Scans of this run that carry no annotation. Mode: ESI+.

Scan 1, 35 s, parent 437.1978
strong (>30%): 136.0501 203.0835
medium (5-30%): 70.0300 110.0423 115.0582 127.0598 129.0754 137.0530 155.0579 169.1113 204.0867 207.0941 212.1209 269.1463
weak (<5%): 141.0771 156.0543 169.0754 208.0964 226.1019 254.1354

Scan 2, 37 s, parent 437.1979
strong (>30%): 136.0500 203.0835
medium (5-30%): 70.0300 110.0423 115.0583 127.0598 137.0531 155.0579 156.0535 204.0870 207.0940 212.1211 269.1472
weak (<5%): 129.0761 141.0773 169.1118 208.0967 254.1346

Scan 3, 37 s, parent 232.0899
strong (>30%): 159.0685
medium (5-30%): 143.0478 156.0566 158.0607 160.0716 186.0713
weak (<5%): 110.0418 187.0723

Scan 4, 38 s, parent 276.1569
strong (>30%): 91.0227 120.0530 175.0650 186.1071 231.1322 259.1291
medium (5-30%): 84.0480 112.0471 113.0059 121.0563 129.0757 130.0386 136.0503 146.0356 147.0672 168.0670 176.0683 203.0623 204.0698 214.1045 260.1319 276.1566

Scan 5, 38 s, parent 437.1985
strong (>30%): 136.0502 203.0835
medium (5-30%): 70.0301 110.0420 115.0581 127.0596 137.0532 155.0581 156.0538 169.1116 204.0867 207.0941 212.1216 269.1469
weak (<5%): 86.0639 129.0758 141.0778 201.1040 208.0972 235.0928 242.1702 254.1364

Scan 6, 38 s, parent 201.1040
strong (>30%): 86.0640
medium (5-30%): 60.0082 70.0299 84.0125 84.0474 85.0064 100.0453 110.0670 111.0260 113.0061 114.0624 120.0527 122.0558 126.0639 128.0796 130.0387 141.0758 153.0782 156.1146 157.0530 158.0391 173.1064

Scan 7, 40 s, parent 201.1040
strong (>30%): 86.0639 128.0802
medium (5-30%): 70.0297 72.0100 84.0129 84.0493 87.0690 114.0150 114.0629 120.0529 121.0487 122.0561 126.0649 130.0389 141.0782 153.0794 155.0948 156.0794 157.0523 173.1059 201.1040
weak (<5%): 111.0260

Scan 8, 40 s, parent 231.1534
strong (>30%): 86.0642 143.0483 156.0561 159.0687 186.0711
medium (5-30%): 69.0345 70.0300 72.0458 84.0482 107.0196 110.0424 116.0423 130.0388 136.0502 142.0401 144.0527 154.0409 160.0725 167.0500 168.0581 187.0737 229.0883

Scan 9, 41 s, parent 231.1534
strong (>30%): 70.0302 84.0480 86.0640 143.0481 156.0562 186.0706
medium (5-30%): 69.0348 72.0457 85.0068 107.0196 110.0424 113.0785 114.0819 116.0428 129.0756 130.0394 141.0777 142.0804 159.0685 167.0512 168.0569 187.0739

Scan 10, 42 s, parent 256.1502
strong (>30%): 70.0301 127.0597 129.0756 130.0598 147.0884 183.1284 244.1497
medium (5-30%): 84.0481 86.0640 110.0419 120.0532 155.0578 195.0930 211.1258 226.1379 245.1532
weak (<5%): 115.0582 128.0635 148.0906 184.1316 209.1098 227.1234

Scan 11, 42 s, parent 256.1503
strong (>30%): 70.0301 127.0597 129.0757 130.0600 147.0884 183.1285 244.1496
medium (5-30%): 84.0481 86.0638 120.0533 148.0903 155.0577 195.0928 209.1092 211.1260 226.1378 227.1235 245.1525
weak (<5%): 110.0423 115.0586 128.0634 184.1312

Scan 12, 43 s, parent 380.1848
strong (>30%): 110.0423 156.0532
medium (5-30%): 84.0117 86.0640 111.0450 157.0561 197.1087 380.1844
weak (<5%): 95.0289 129.0756 269.1472

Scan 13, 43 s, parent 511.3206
strong (>30%): 155.0579 244.1496
medium (5-30%): 70.0300 127.0599 129.0758 130.0597 147.0883 156.0604 226.1374 240.1541 245.1528 511.3208
weak (<5%): 84.0484 250.1395 268.1510

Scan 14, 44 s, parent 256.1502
strong (>30%): 70.0301 127.0597 129.0757 130.0598 147.0883 183.1283 244.1498
medium (5-30%): 84.0481 86.0641 155.0576 209.1100 211.1257 226.1376 245.1524
weak (<5%): 115.0582 128.0627 148.0905 184.1321 195.0932 227.1228

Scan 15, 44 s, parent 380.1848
strong (>30%): 110.0423 156.0533
medium (5-30%): 86.0641 111.0448 157.0560 197.1091 380.1845
weak (<5%): 84.0118 129.0759 269.1464

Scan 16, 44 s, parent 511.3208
strong (>30%): 127.0598 155.0579 244.1497
medium (5-30%): 70.0301 129.0756 130.0597 147.0883 156.0604 226.1379 240.1548 245.1529 511.3205
weak (<5%): 84.0480 250.1406 268.1513

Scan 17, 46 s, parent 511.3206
strong (>30%): 127.0598 155.0579 244.1498
medium (5-30%): 70.0301 129.0757 130.0597 147.0884 156.0609 226.1378 240.1547 245.1528 511.3204
weak (<5%): 84.0479 250.1397 268.1512 285.1212

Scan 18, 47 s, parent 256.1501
strong (>30%): 70.0300 84.0480 127.0599 129.0757 130.0598 147.0883 155.0580 183.1283 244.1497
medium (5-30%): 86.0640 209.1097 211.1257 226.1382 245.1536
weak (<5%): 71.0336 101.0772 115.0583 128.0632 131.0630 148.0919 184.1314 227.1222

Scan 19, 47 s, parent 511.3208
strong (>30%): 127.0599 155.0580 244.1496
medium (5-30%): 70.0302 129.0757 130.0601 147.0885 156.0607 226.1378 240.1546 245.1528 511.3199
weak (<5%): 86.0638 250.1393 268.1519

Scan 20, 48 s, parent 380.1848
strong (>30%): 110.0423 156.0532
medium (5-30%): 84.0118 86.0641 111.0452 129.0761 157.0556 188.0499 197.1089 380.1842
weak (<5%): 84.0482 269.1460

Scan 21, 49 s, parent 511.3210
strong (>30%): 127.0599 155.0580 244.1497
medium (5-30%): 70.0299 129.0759 130.0602 147.0885 156.0600 188.0508 226.1376 240.1549 245.1525 250.1403 511.3201
weak (<5%): 84.0479 86.0637 169.1117 238.1025 268.1516 481.2718 509.2682

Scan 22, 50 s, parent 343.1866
strong (>30%): 127.0599 136.0500 155.0579
medium (5-30%): 70.0302 84.0482 86.0641 110.0423 119.0210 128.0623 129.0757 130.0387 153.0418 156.0598 170.0383 173.0704 183.1283 284.1257
weak (<5%): 91.0224 132.0544 169.1105 211.1242 285.1291

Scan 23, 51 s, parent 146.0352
strong (>30%): 91.0226 117.0297 118.0371 143.0481 144.0554
medium (5-30%): 89.0066 90.0144 103.0249 115.0262 116.0307 119.0412 127.0273 128.0234 142.0400
weak (<5%): 92.0254 146.0366

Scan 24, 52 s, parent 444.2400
strong (>30%): 147.0521 244.1132
medium (5-30%): 70.0303 86.0642 129.0760 130.0238 173.1067 188.0502 213.0688 227.0858 230.0962 245.1164
weak (<5%): 146.0355 148.0556 166.0636 174.1097 272.1216

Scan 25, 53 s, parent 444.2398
strong (>30%): 147.0520 244.1133
medium (5-30%): 70.0302 86.0641 129.0758 130.0237 173.1071 188.0500 227.0859 230.0967 245.1160
weak (<5%): 115.0587 148.0550 155.0580 213.0688

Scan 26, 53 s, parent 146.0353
strong (>30%): 91.0225 117.0293 118.0370 143.0480 144.0556
medium (5-30%): 89.0062 90.0141 115.0258 116.0299 128.0242 142.0402
weak (<5%): 65.0031 92.0258 103.0241 119.0415 127.0274 146.0357

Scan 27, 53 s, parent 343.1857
strong (>30%): 70.0302 127.0596 130.0389 136.0499 155.0580 284.1256
medium (5-30%): 84.0479 86.0642 91.0225 110.0424 119.0217 128.0623 129.0755 131.0426 153.0419 156.0583 159.0690 169.1115 170.0383 173.0704 183.1295 285.1296

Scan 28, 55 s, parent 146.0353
strong (>30%): 91.0225 117.0293 118.0372 143.0479 144.0554
medium (5-30%): 89.0063 90.0145 92.0261 115.0258 116.0293 128.0240
weak (<5%): 65.0023 103.0238 119.0399 142.0398 146.0373

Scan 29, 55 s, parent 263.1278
strong (>30%): 86.0639
medium (5-30%): 69.0345 70.0303 84.0113 84.0488 104.0223 110.0423 120.0534 129.0754 130.0387 132.0543 133.0060 144.0559 150.0344 156.0531 159.0676 167.0594 170.0384 195.0566
weak (<5%): 136.0491 146.0360 171.0907

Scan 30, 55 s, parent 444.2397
strong (>30%): 147.0518 244.1133
medium (5-30%): 70.0301 86.0639 129.0760 130.0233 173.1066 188.0502 227.0858 230.0972 245.1163
weak (<5%): 115.0582 127.0597 148.0547 155.0575 174.1102

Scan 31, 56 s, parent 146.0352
strong (>30%): 91.0225 115.0259 117.0296 118.0368 143.0479 144.0555
medium (5-30%): 90.0144 92.0261 116.0306 127.0271 128.0238 142.0399
weak (<5%): 89.0061 103.0248 119.0413 146.0351

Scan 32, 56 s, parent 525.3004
strong (>30%): 129.0756 169.1112 197.1089 286.1631 525.3005
medium (5-30%): 70.0299 84.0479 127.0602 155.0580 170.1147 188.0500 189.0655 189.1028 198.1118 240.1184 254.1348 287.1663 309.1804 337.1771 339.1911 408.2533 436.2475

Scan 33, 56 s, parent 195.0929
strong (>30%): 98.0294 195.0928
medium (5-30%): 70.0301
weak (<5%): 154.0489

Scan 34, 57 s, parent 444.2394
strong (>30%): 147.0520 173.1067 244.1133
medium (5-30%): 70.0300 86.0639 129.0756 130.0235 227.0860 245.1162
weak (<5%): 84.0480 115.0584 127.0596 148.0547 174.1093 188.0507 230.0968 272.1219

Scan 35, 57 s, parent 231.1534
strong (>30%): 70.0299 72.0462 86.0638 116.0423
medium (5-30%): 84.0120 84.0475 85.0075 110.0414 114.0811 120.0532 129.0760 130.0381 132.0760 141.0765 142.0810 159.0693 229.0874
weak (<5%): 73.0505 87.0685 113.0069 113.0792 143.0493

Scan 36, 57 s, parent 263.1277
strong (>30%): 86.0640
medium (5-30%): 69.0347 70.0310 84.0113 84.0489 87.0690 104.0226 110.0423 111.0255 120.0532 129.0759 130.0381 132.0534 133.0058 139.0252 144.0554 150.0337 156.0531 159.0683 167.0591 171.0896 195.0577

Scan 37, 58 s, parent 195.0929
strong (>30%): 70.0300 98.0295 195.0933
medium (5-30%): 137.0822
weak (<5%): 154.0504

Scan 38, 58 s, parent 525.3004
strong (>30%): 129.0759 169.1114 197.1092 286.1633 525.2995
medium (5-30%): 70.0300 84.0477 127.0598 155.0578 170.1145 189.0664 189.1039 198.1111 240.1185 254.1344 286.1290 287.1664 309.1798 337.1772 339.1928 408.2542 436.2491

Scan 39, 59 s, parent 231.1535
strong (>30%): 72.0460 86.0642 116.0424
medium (5-30%): 70.0302 84.0119 84.0481 132.0756
weak (<5%): 73.0493 105.0402 110.0425 113.0781 120.0540 129.0755 141.0761 142.0799 159.0679

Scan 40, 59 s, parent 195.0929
strong (>30%): 98.0293 195.0926
medium (5-30%): 70.0301
weak (<5%): 99.0325 137.0816 154.0491

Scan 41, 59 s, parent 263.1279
strong (>30%): 70.0304 84.0117 86.0640 110.0422 156.0533 167.0598 195.0567
medium (5-30%): 69.0348 84.0477 104.0226 111.0270 120.0526 129.0759 130.0381 132.0545 133.0053 136.0506 139.0251 144.0558 150.0333 159.0697 171.0924

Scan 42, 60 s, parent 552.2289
strong (>30%): 136.0497 203.0836
medium (5-30%): 70.0302 129.0759 137.0537 155.0581 159.0529 187.0503 204.0863 366.1581
weak (<5%): 127.0603 189.0660 272.0884 290.0993

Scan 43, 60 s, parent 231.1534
strong (>30%): 72.0461 86.0640 116.0425
medium (5-30%): 70.0302 84.0124 84.0481 120.0529 129.0755 132.0759
weak (<5%): 73.0490 142.0804

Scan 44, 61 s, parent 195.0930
strong (>30%): 70.0300 98.0296 195.0927
medium (5-30%): 154.0500
weak (<5%): 84.0484 99.0319 120.0525 137.0824

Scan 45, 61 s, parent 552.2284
strong (>30%): 136.0501 203.0836
medium (5-30%): 70.0300 127.0593 129.0755 137.0537 155.0571 159.0536 187.0499 189.0659 204.0866
weak (<5%): 171.0548 233.1125 272.0891 290.1014 366.1581

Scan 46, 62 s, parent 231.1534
strong (>30%): 72.0461 86.0641
medium (5-30%): 70.0305 84.0115 84.0480 116.0428 132.0766
weak (<5%): 73.0496 120.0531 129.0757 142.0801

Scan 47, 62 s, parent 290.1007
strong (>30%): 130.0385 132.0183 146.0356 157.0517 158.0368
medium (5-30%): 84.0480 99.0249 110.0420 111.0264 120.0525 125.0080 129.0390 129.0753 134.0342 139.0239 145.0371 175.0645 185.0498 199.0672 242.0761 244.0930 272.0882

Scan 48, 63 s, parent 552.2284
strong (>30%): 136.0502 203.0837
medium (5-30%): 70.0301 127.0598 129.0755 137.0531 155.0576 159.0535 187.0501 189.0667 204.0861 366.1598
weak (<5%): 171.0548 226.0997 244.1120 272.0892

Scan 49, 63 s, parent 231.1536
strong (>30%): 72.0461 86.0641 116.0425
medium (5-30%): 70.0304 84.0113 84.0483 120.0532 129.0754 132.0751
weak (<5%): 73.0498 130.0389 159.0686

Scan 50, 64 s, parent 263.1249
strong (>30%): 70.0302 120.0533
medium (5-30%): 84.0116 84.0481 86.0642 103.0238 104.0228 110.0425 129.0753 130.0379 132.0533 133.0057 136.0493 144.0551 150.0335 156.0535 167.0593 171.0905 195.0574 261.1169
weak (<5%): 159.0679 235.1011

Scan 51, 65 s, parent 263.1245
strong (>30%): 70.0302
medium (5-30%): 84.0116 84.0479 86.0640 104.0238 110.0422 120.0530 129.0755 130.0368 133.0053 150.0340 156.0531 166.0636 167.0592 171.0915 261.1166
weak (<5%): 91.0224 132.0543 144.0546 146.0353 175.0647 263.1239

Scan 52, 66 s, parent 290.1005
strong (>30%): 130.0385 132.0188 134.0336 136.0499 146.0357 157.0520 158.0368 175.0647 272.0890
medium (5-30%): 84.0122 84.0480 110.0414 111.0265 120.0528 125.0077 129.0758 139.0245 145.0363 165.0319 185.0498 242.0762 244.0930

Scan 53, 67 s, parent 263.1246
strong (>30%): 70.0301
medium (5-30%): 84.0126 84.0483 86.0639 91.0225 104.0233 110.0420 120.0532 129.0753 130.0378 133.0058 150.0336 156.0533 167.0585 171.0907 175.0650 203.0616 261.1159
weak (<5%): 103.0239 147.0667 157.0531 158.0370

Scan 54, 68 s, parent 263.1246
strong (>30%): 70.0299 91.0227 120.0530 130.0383 175.0651
medium (5-30%): 84.0120 84.0486 86.0645 103.0240 110.0418 133.0066 147.0674 150.0335 156.0543 157.0530 158.0358 167.0596 171.0914 176.0675 203.0623 245.0768 261.1157

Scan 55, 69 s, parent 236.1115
strong (>30%): 119.0453 120.0527 190.1023
medium (5-30%): 91.0227 103.0244 105.0399 118.0373 131.0588 144.0562 157.0652 172.0901
weak (<5%): 79.0206 107.0202 121.0557 130.0388 156.0564 191.1054

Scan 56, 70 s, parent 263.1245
strong (>30%): 70.0302 91.0226 120.0529 130.0383 157.0525 175.0648 203.0621
medium (5-30%): 84.0121 84.0470 86.0644 92.0260 110.0418 131.0409 133.0050 146.0351 147.0669 158.0360 171.0907 176.0683 204.0647 245.0753 261.1150

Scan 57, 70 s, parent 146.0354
strong (>30%): 146.0353
medium (5-30%): 91.0226 104.0195 117.0292 118.0370 128.0226
weak (<5%): 65.0024 77.0049 94.0332 95.0178 105.0164 115.0266 119.0410 129.0253 143.0484 144.0558

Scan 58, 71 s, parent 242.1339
strong (>30%): 84.0117 86.0641 197.1088
medium (5-30%): 70.0303 85.0149 87.0680 91.0228 113.0785 120.0530 129.0390 129.0751 130.0401 141.0764 152.0823 169.0540 169.1123 179.0392 195.0927 197.0514 198.0535 198.1116 225.1074

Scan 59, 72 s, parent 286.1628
strong (>30%): 70.0300 86.0644 183.1282
medium (5-30%): 84.0112 84.0479 110.0416 113.0792 120.0531 127.0614 129.0750 130.0387 130.0599 134.0342 136.0490 141.0779 146.0356 152.0472 157.0522 158.0367 184.1311 189.1033 211.0945

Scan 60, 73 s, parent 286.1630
strong (>30%): 70.0302 86.0640 183.1281
medium (5-30%): 84.0478 110.0410 127.0610 129.0756 130.0384 136.0502 141.0772 146.0351 157.0518 158.0370 189.1018 211.0948
weak (<5%): 71.0330 112.0562 113.0784 120.0531 132.0185 134.0345 184.1317

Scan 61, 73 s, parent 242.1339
strong (>30%): 84.0118 86.0641 197.0522 197.1086
medium (5-30%): 70.0304 84.0482 91.0225 110.0415 113.0784 120.0533 125.0451 129.0392 130.0383 141.0765 152.0813 169.0542 169.1109 170.0388 179.0392 195.0926 198.0526 225.1055

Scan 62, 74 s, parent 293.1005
strong (>30%): 136.0502 146.0353 188.0508
medium (5-30%): 70.0302 84.0117 84.0480 86.0640 91.0229 110.0421 118.0371 119.0212 120.0531 123.0171 129.0757 130.0388 144.0559 147.0197 159.0679 165.0324 170.0384 182.0603 189.0538

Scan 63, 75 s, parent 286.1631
strong (>30%): 70.0301 86.0639 183.1287
medium (5-30%): 84.0480 110.0420 120.0535 129.0755 130.0391 134.0342 136.0502 141.0782 146.0361 157.0517 189.1032
weak (<5%): 71.0338 115.0596 127.0610 130.0596 143.0922 158.0374 184.1333 211.0965

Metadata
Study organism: Skin microbe isolates
Acquired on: impact HD
Setting: human skin isolate
Extract: SPE HLB, 100% MeOH elution
Material: culture extract of skin isolate
Medium: TSB
Title: Human Skin Microbiome Isolates
Accession: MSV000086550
